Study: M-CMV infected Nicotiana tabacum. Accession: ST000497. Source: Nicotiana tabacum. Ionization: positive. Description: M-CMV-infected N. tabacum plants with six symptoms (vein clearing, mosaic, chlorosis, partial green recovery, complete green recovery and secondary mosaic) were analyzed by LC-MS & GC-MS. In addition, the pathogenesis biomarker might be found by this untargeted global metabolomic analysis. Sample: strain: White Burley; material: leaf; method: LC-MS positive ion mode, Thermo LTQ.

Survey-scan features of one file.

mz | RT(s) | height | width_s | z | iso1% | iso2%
889.8 | 346 | 1.9e4 | 13 | - | - | -
865.5 | 346 | 1.4e4 | 8 | - | - | -
912.8 | 346 | 1.3e4 | 5 | - | - | -
417.4 | 346 | 1.2e4 | 3 | - | - | -
179.3 | 346 | 1.2e4 | 5 | - | - | -
478.2 | 346 | 1.2e4 | 5 | - | - | -
193.0 | 346 | 1.2e4 | 4 | - | - | -
837.3 | 346 | 1.1e4 | 6 | - | - | -
173.1 | 346 | 1.1e4 | 8 | - | - | -
633.8 | 346 | 1.0e4 | 5 | - | - | -
922.3 | 346 | 1.0e4 | 2 | - | - | -
255.3 | 346 | 9.7e3 | 10 | - | - | -
984.3 | 346 | 8.9e3 | 6 | - | - | -
166.1 | 346 | 8.5e3 | 13 | - | - | -
618.7 | 346 | 8.3e3 | 3 | - | - | -
971.7 | 346 | 7.9e3 | 4 | - | - | -
783.8 | 346 | 3.6e4 | 4 | 1 | 67 | -
835.4 | 346 | 2.2e4 | 7 | - | - | -
862.9 | 346 | 1.5e4 | 6 | - | - | -
653.6 | 346 | 1.2e4 | 6 | - | - | -
677.7 | 346 | 9.6e3 | 5 | - | - | -
447.4 | 346 | 8.3e3 | 5 | - | - | -
347.5 | 346 | 3.0e4 | 3 | - | - | -
682.9 | 346 | 2.9e4 | 3 | - | - | -
331.4 | 346 | 2.6e4 | 3 | - | - | -
122.9 | 346 | 2.6e4 | 11 | - | - | -
931.8 | 346 | 2.3e4 | 4 | - | - | -
864.8 | 346 | 2.1e4 | 8 | - | - | -
997.9 | 346 | 1.9e4 | 4 | 1 | 90 | -
101.1 | 346 | 1.8e4 | 19 | - | - | -
421.3 | 346 | 1.7e4 | 2 | - | - | -
826.8 | 346 | 1.7e4 | 6 | - | - | -
551.4 | 346 | 1.7e4 | 3 | - | - | -
171.2 | 346 | 1.4e4 | 19 | - | - | -
915.9 | 346 | 1.3e4 | 6 | - | - | -
841.9 | 346 | 1.1e4 | 8 | - | - | -
367.5 | 346 | 9.6e3 | 17 | - | - | -
392.3 | 346 | 9.3e3 | 11 | - | - | -
581.6 | 346 | 9.2e3 | 4 | - | - | -
790.1 | 346 | 8.2e3 | 9 | - | - | -
719.8 | 346 | 8.2e3 | 5 | - | - | -
693.9 | 346 | 8.1e3 | 4 | - | - | -
495.4 | 346 | 7.8e3 | 5 | - | - | -
888.8 | 347 | 4.3e4 | 8 | - | - | -
812.8 | 347 | 1.7e4 | 6 | - | - | -
880.6 | 347 | 1.6e4 | 4 | - | - | -
998.3 | 347 | 1.3e4 | 3 | - | - | -
974.8 | 347 | 1.2e4 | 2 | - | - | -
369.5 | 347 | 1.2e4 | 9 | - | - | -
295.3 | 347 | 1.2e4 | 3 | - | - | -
965.7 | 347 | 1.1e4 | 5 | - | - | -
670.9 | 347 | 9.7e3 | 3 | - | - | -
746.8 | 347 | 9.7e3 | 9 | - | - | -
567.3 | 347 | 9.5e3 | 2 | - | - | -
800.8 | 347 | 9.0e3 | 5 | - | - | -
642.1 | 347 | 8.0e3 | 10 | - | - | -
913.9 | 347 | 2.4e4 | 4 | - | - | -
600.5 | 347 | 2.3e4 | 7 | - | - | -
797.8 | 347 | 2.1e4 | 3 | 1 | 55 | -
979.9 | 347 | 1.5e4 | 7 | - | - | -
945.4 | 347 | 1.3e4 | 5 | - | - | -
761.8 | 347 | 1.1e4 | 9 | - | - | -
994.0 | 347 | 1.1e4 | 14 | - | - | -
950.8 | 347 | 9.9e3 | 10 | - | - | -
614.1 | 347 | 9.5e3 | 4 | - | - | -
241.2 | 347 | 9.0e3 | 10 | - | - | -
601.5 | 348 | 3.0e4 | 3 | 1 | 42 | -
908.7 | 348 | 2.5e4 | 12 | - | - | -
794.1 | 348 | 1.7e4 | 3 | - | - | -
400.3 | 348 | 1.7e4 | 4 | - | - | -
363.3 | 348 | 1.6e4 | 2 | - | - | -
762.2 | 348 | 1.5e4 | 4 | - | - | -
603.8 | 348 | 1.5e4 | 8 | - | - | -
823.6 | 348 | 1.4e4 | 4 | 1 | 69 | -
852.3 | 348 | 1.3e4 | 5 | - | - | -
158.3 | 348 | 1.2e4 | 3 | - | - | -
918.4 | 348 | 1.1e4 | 3 | - | - | -
604.8 | 348 | 9.5e3 | 7 | - | - | -
211.2 | 348 | 9.5e3 | 19 | - | - | -
285.3 | 348 | 9.1e3 | 4 | - | - | -
505.6 | 348 | 8.3e3 | 4 | - | - | -
664.7 | 348 | 7.5e3 | 6 | - | - | -
898.7 | 348 | 7.5e3 | 14 | - | - | -
811.6 | 348 | 7.5e3 | 2 | - | - | -
827.8 | 348 | 1.8e4 | 8 | - | - | -
379.5 | 348 | 1.7e4 | 3 | - | - | -
749.8 | 348 | 1.6e4 | 5 | 1 | 64 | -
905.7 | 348 | 1.6e4 | 4 | - | - | -
861.9 | 348 | 1.6e4 | 7 | - | - | -
828.8 | 348 | 1.5e4 | 7 | - | - | -
151.1 | 348 | 1.4e4 | 12 | - | - | -
961.3 | 348 | 1.2e4 | 3 | - | - | -
937.7 | 348 | 1.1e4 | 6 | - | - | -
891.7 | 348 | 9.8e3 | 6 | - | - | -
795.8 | 348 | 9.5e3 | 5 | - | - | -
339.4 | 348 | 9.1e3 | 10 | - | - | -
84.0 | 348 | 8.8e3 | 10 | - | - | -
858.6 | 348 | 7.7e3 | 9 | - | - | -
253.3 | 348 | 7.6e3 | 9 | - | - | -
881.9 | 349 | 2.6e4 | 6 | 1 | 70 | -
374.3 | 349 | 1.6e4 | 5 | - | - | -
598.0 | 349 | 1.5e4 | 3 | - | - | -
407.6 | 349 | 1.0e4 | 3 | - | - | -
498.9 | 349 | 9.4e3 | 4 | - | - | -
910.8 | 349 | 3.1e4 | 12 | - | - | -
592.5 | 349 | 2.7e4 | 2 | - | - | -
340.6 | 349 | 2.4e4 | 3 | 1 | 24 | 26
239.2 | 349 | 2.0e4 | 7 | - | - | -
598.9 | 349 | 2.0e4 | 3 | - | - | -
848.9 | 349 | 2.0e4 | 8 | 1 | 78 | -
610.3 | 349 | 1.5e4 | 6 | - | - | -
777.8 | 349 | 1.4e4 | 3 | - | - | -
954.9 | 349 | 1.3e4 | 3 | - | - | -
749.3 | 349 | 1.3e4 | 4 | - | - | -
847.8 | 349 | 1.3e4 | 5 | - | - | -
325.5 | 349 | 1.2e4 | 4 | - | - | -
584.6 | 349 | 1.2e4 | 5 | - | - | -
760.5 | 349 | 1.2e4 | 5 | - | - | -
649.7 | 349 | 1.1e4 | 4 | - | - | -
869.9 | 349 | 1.0e4 | 1 | - | - | -
842.9 | 349 | 9.8e3 | 8 | - | - | -
314.4 | 349 | 9.6e3 | 5 | - | - | -
866.0 | 349 | 9.3e3 | 2 | - | - | -
585.5 | 349 | 9.2e3 | 3 | - | - | -
567.8 | 349 | 9.1e3 | 7 | - | - | -
381.7 | 349 | 8.9e3 | 3 | - | - | -
669.9 | 349 | 8.7e3 | 3 | - | - | -
420.6 | 349 | 7.8e3 | 5 | - | - | -
120.1 | 349 | 7.7e3 | 12 | - | - | -
375.4 | 349 | 7.6e3 | 12 | - | - | -
524.7 | 349 | 2.7e4 | 3 | - | - | -
294.9 | 349 | 2.4e4 | 5 | - | - | -
826.4 | 349 | 2.4e4 | 3 | - | - | -
977.7 | 349 | 2.3e4 | 6 | 1 | 73 | -
217.1 | 349 | 1.8e4 | 9 | - | - | -
546.6 | 349 | 1.7e4 | 2 | - | - | -
165.0 | 349 | 1.7e4 | 9 | - | - | -
597.7 | 349 | 1.5e4 | 8 | - | - | -
393.5 | 349 | 1.2e4 | 4 | - | - | -
754.9 | 349 | 1.2e4 | 9 | - | - | -
802.8 | 349 | 1.1e4 | 6 | - | - | -
901.1 | 349 | 1.1e4 | 3 | - | - | -
982.6 | 349 | 1.1e4 | 3 | - | - | -
884.0 | 349 | 1.1e4 | 8 | - | - | -
606.1 | 349 | 1.0e4 | 3 | - | - | -
315.3 | 349 | 1.0e4 | 4 | - | - | -
611.2 | 349 | 9.8e3 | 6 | - | - | -
476.5 | 349 | 9.1e3 | 8 | - | - | -
296.0 | 349 | 9.0e3 | 3 | - | - | -
463.6 | 349 | 9.0e3 | 7 | - | - | -
845.8 | 349 | 8.9e3 | 11 | - | - | -
267.3 | 349 | 8.8e3 | 5 | - | - | -
682.2 | 349 | 8.3e3 | 3 | - | - | -
996.7 | 349 | 8.3e3 | 3 | - | - | -
810.8 | 349 | 8.1e3 | 3 | - | - | -
453.6 | 349 | 7.7e3 | 5 | - | - | -
106.9 | 349 | 7.5e3 | 13 | - | - | -
977.9 | 350 | 2.2e4 | 3 | 1 | 76 | -
892.2 | 350 | 1.6e4 | 4 | - | - | -
972.5 | 350 | 1.3e4 | 4 | - | - | -
516.4 | 350 | 1.2e4 | 4 | - | - | -
193.1 | 350 | 1.2e4 | 5 | - | - | -
586.1 | 350 | 9.0e3 | 3 | - | - | -
384.5 | 350 | 8.3e3 | 3 | - | - | -
643.6 | 350 | 8.1e3 | 2 | - | - | -
118.1 | 350 | 7.6e3 | 10 | - | - | -
394.5 | 350 | 7.5e3 | 4 | - | - | -
846.6 | 350 | 2.5e4 | 3 | - | - | -
917.9 | 350 | 2.1e4 | 3 | - | - | -
197.2 | 350 | 1.5e4 | 6 | - | - | -
856.4 | 350 | 1.5e4 | 4 | - | - | -
932.4 | 350 | 1.5e4 | 3 | - | - | -
913.1 | 350 | 1.4e4 | 4 | - | - | -
863.9 | 350 | 1.4e4 | 4 | - | - | -
385.4 | 350 | 1.2e4 | 3 | - | - | -
457.4 | 350 | 1.1e4 | 3 | - | - | -
591.6 | 350 | 1.1e4 | 4 | - | - | -
690.8 | 350 | 1.0e4 | 3 | - | - | -
277.3 | 350 | 1.0e4 | 3 | - | - | -
524.1 | 350 | 9.9e3 | 5 | - | - | -
504.5 | 350 | 9.8e3 | 4 | - | - | -
284.5 | 350 | 9.2e3 | 9 | - | - | -
926.5 | 350 | 9.2e3 | 4 | - | - | -
593.4 | 350 | 8.3e3 | 3 | - | - | -
581.1 | 350 | 7.9e3 | 4 | - | - | -
935.8 | 351 | 4.1e4 | 6 | 1 | 77 | -
840.2 | 351 | 1.9e4 | 5 | - | - | -
742.2 | 351 | 1.8e4 | 6 | - | - | -
930.8 | 351 | 1.7e4 | 7 | - | - | -
95.3 | 351 | 2.1e4 | 2 | - | - | -
840.6 | 351 | 1.2e4 | 3 | - | - | -
364.4 | 351 | 1.1e4 | 1 | - | - | -
825.5 | 351 | 1.1e4 | 3 | - | - | -
854.9 | 351 | 8.6e3 | 5 | - | - | -
793.3 | 351 | 8.2e3 | 3 | - | - | -
765.8 | 352 | 4.0e4 | 3 | - | - | -
440.4 | 352 | 2.0e4 | 2 | 1 | 43 | -
244.3 | 352 | 2.0e4 | 3 | - | - | -
807.8 | 352 | 1.9e4 | 12 | - | - | -
929.7 | 352 | 1.4e4 | 5 | - | - | -
